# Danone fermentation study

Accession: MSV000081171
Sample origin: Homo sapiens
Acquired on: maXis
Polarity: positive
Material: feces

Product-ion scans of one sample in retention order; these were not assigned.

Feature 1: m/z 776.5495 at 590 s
**DOMINANT [> 30 %]** 87.043	117.092	175.131	233.175	371.241	409.265	467.306	496.332	496.828	525.350	563.371	679.458	737.510	773.562

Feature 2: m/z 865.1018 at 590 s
**DOMINANT [> 30 %]** 865.100
**INTERMEDIATE [5–30 %]** 81.033	87.044	215.166	255.231	699.491	860.914	861.244	861.567	861.623	862.118	862.635	863.123	863.580

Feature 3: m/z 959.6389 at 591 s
**DOMINANT [> 30 %]** 957.667	959.642
**INTERMEDIATE [5–30 %]** 87.044	621.419	679.466	737.501	795.549	853.591	936.644	937.142	955.699	957.167
**MINOR [≤ 5 %]** 563.375	937.645

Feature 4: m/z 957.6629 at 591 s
**DOMINANT [> 30 %]** 87.043	936.638	937.146	957.670
**INTERMEDIATE [5–30 %]** 99.079	203.128	505.334	563.375	621.424	679.460	737.505	795.545	937.648	955.703

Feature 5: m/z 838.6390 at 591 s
**DOMINANT [> 30 %]** 783.541	783.872	784.207	784.546	838.645
**INTERMEDIATE [5–30 %]** 101.069	157.123	175.133	677.502	678.516	784.875	785.538	835.593	836.636

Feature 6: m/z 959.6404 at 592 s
**DOMINANT [> 30 %]** 957.666	959.642
**INTERMEDIATE [5–30 %]** 87.044	936.646	937.139	957.169
**MINOR [≤ 5 %]** 203.130	505.336	621.424	679.457	795.545	937.641	955.709	956.703

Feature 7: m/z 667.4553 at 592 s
**DOMINANT [> 30 %]** 667.457
**INTERMEDIATE [5–30 %]** 244.164	247.832	325.200	337.105	365.136	389.245	409.262	648.448	652.621	664.466	665.146	665.468	665.565

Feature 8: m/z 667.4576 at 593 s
**DOMINANT [> 30 %]** 667.458
**INTERMEDIATE [5–30 %]** 267.178	282.279	325.215	365.139	447.298	648.104	652.615	665.563	665.796
**MINOR [≤ 5 %]** 99.081	117.090	273.190	665.474

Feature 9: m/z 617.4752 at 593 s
**DOMINANT [> 30 %]** 333.204	334.207	617.479
**INTERMEDIATE [5–30 %]** 87.044	335.206	614.495	615.580
**MINOR [≤ 5 %]** 85.989	331.237	366.156	614.418	614.727	615.410	615.529

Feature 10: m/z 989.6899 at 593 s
**DOMINANT [> 30 %]** 989.688
**INTERMEDIATE [5–30 %]** 902.628	961.180	985.698	986.200	986.706	987.207	987.689	987.707
**MINOR [≤ 5 %]** 337.102	853.586	960.148	960.667	987.604

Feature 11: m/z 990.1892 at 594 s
**DOMINANT [> 30 %]** 988.675	990.188
**INTERMEDIATE [5–30 %]** 986.704	987.214	987.712	988.213
**MINOR [≤ 5 %]** 81.031	244.163	564.383	679.444	911.627	969.667	985.670	986.194

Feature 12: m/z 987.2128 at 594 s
**DOMINANT [> 30 %]** 117.091	679.465	795.544	987.203
**INTERMEDIATE [5–30 %]** 87.045	313.194	331.209	619.402	621.436	911.622	960.640	983.077	983.709	985.227

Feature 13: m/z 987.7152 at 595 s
**DOMINANT [> 30 %]** 986.181	987.706
**INTERMEDIATE [5–30 %]** 117.094	157.105	233.179	503.319	679.458	737.500	795.543	853.599	969.655	983.736	984.731	985.742

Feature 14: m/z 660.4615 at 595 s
**DOMINANT [> 30 %]** 247.834	657.441	657.769	658.108	658.443
**INTERMEDIATE [5–30 %]** 99.081	117.090	175.133	244.165	389.257	438.294	467.306	505.337	660.458

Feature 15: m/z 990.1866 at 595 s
**DOMINANT [> 30 %]** 990.191
**INTERMEDIATE [5–30 %]** 986.699	987.212	987.716	988.215	988.681
**MINOR [≤ 5 %]** 101.069	563.372	621.418	679.466	737.497	796.549	853.588	986.186

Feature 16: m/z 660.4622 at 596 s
**DOMINANT [> 30 %]** 99.080	117.092	175.136	186.122	409.267	438.292	447.297	505.343	657.439	657.498	657.539	657.778	658.101	658.452

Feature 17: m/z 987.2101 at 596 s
**DOMINANT [> 30 %]** 987.215
**INTERMEDIATE [5–30 %]** 87.043	115.073	117.092	177.119	447.299	505.338	563.382	679.458	737.503	795.557	796.546	911.622	984.741

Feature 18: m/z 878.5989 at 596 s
**DOMINANT [> 30 %]** 876.625	878.601
**INTERMEDIATE [5–30 %]** 157.121	203.051	485.349	826.584	855.591	856.093	874.136	874.638	874.668	875.664	876.090	876.153

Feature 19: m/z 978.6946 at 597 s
**DOMINANT [> 30 %]** 974.661	975.169	975.674
**INTERMEDIATE [5–30 %]** 99.079	233.175	244.166	273.191	302.208	447.307	563.370	737.495	951.675	976.178	976.659

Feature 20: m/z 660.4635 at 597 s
**DOMINANT [> 30 %]** 99.080	117.090	175.132	186.124	233.179	247.833	248.168	267.175	409.271	438.290	447.292	657.444	657.773	658.111

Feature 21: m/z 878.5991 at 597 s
**DOMINANT [> 30 %]** 876.118	878.596
**INTERMEDIATE [5–30 %]** 157.123	337.108	597.417	598.422	855.586	856.089	856.588	874.629	875.108	875.623	876.621	876.709

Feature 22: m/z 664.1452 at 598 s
**DOMINANT [> 30 %]** 81.030	117.091	186.126	215.146	247.830	267.179	273.187	286.861	389.252	409.267	447.293	496.328	563.378	621.412

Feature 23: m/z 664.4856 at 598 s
**DOMINANT [> 30 %]** 81.031	99.081	117.091	186.124	244.165	247.828	305.870	380.246	389.252	447.294	496.329	505.333	563.382	621.416

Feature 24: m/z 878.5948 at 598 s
**DOMINANT [> 30 %]** 878.598
**INTERMEDIATE [5–30 %]** 595.386	597.415	855.593	874.582	875.598	876.118	876.616	876.687
**MINOR [≤ 5 %]** 99.082	157.124	337.108	874.107	875.679

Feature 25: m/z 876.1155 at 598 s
**DOMINANT [> 30 %]** 855.583	872.582	873.081	873.594	874.097	874.601	876.115
**INTERMEDIATE [5–30 %]** 157.126	255.159	429.268	856.097	872.699	873.525	874.019

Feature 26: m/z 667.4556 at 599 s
**DOMINANT [> 30 %]** 667.455
**MINOR [≤ 5 %]** 117.091	215.144	267.176	273.190	305.872	325.216	389.251	438.290	447.293	505.337	563.375	621.421	665.805

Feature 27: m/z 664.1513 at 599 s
**DOMINANT [> 30 %]** 81.031	99.080	117.091	186.122	247.829	267.178	273.187	325.219	380.246	389.253	447.298	505.337	563.377	621.418

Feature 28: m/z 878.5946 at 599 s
**DOMINANT [> 30 %]** 876.117	878.595
**INTERMEDIATE [5–30 %]** 87.045	99.079	855.599	856.087	874.093	874.633	875.635	876.613	876.708
**MINOR [≤ 5 %]** 81.031	133.105	207.103

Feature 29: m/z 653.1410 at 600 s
**DOMINANT [> 30 %]** 337.105
**INTERMEDIATE [5–30 %]** 117.090	338.110	369.240
**MINOR [≤ 5 %]** 137.108

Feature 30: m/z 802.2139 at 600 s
**DOMINANT [> 30 %]** 800.605	802.206
**INTERMEDIATE [5–30 %]** 87.043	274.025	337.105	487.305	667.789	719.494	783.531	783.877	784.215	798.598	799.574	800.563
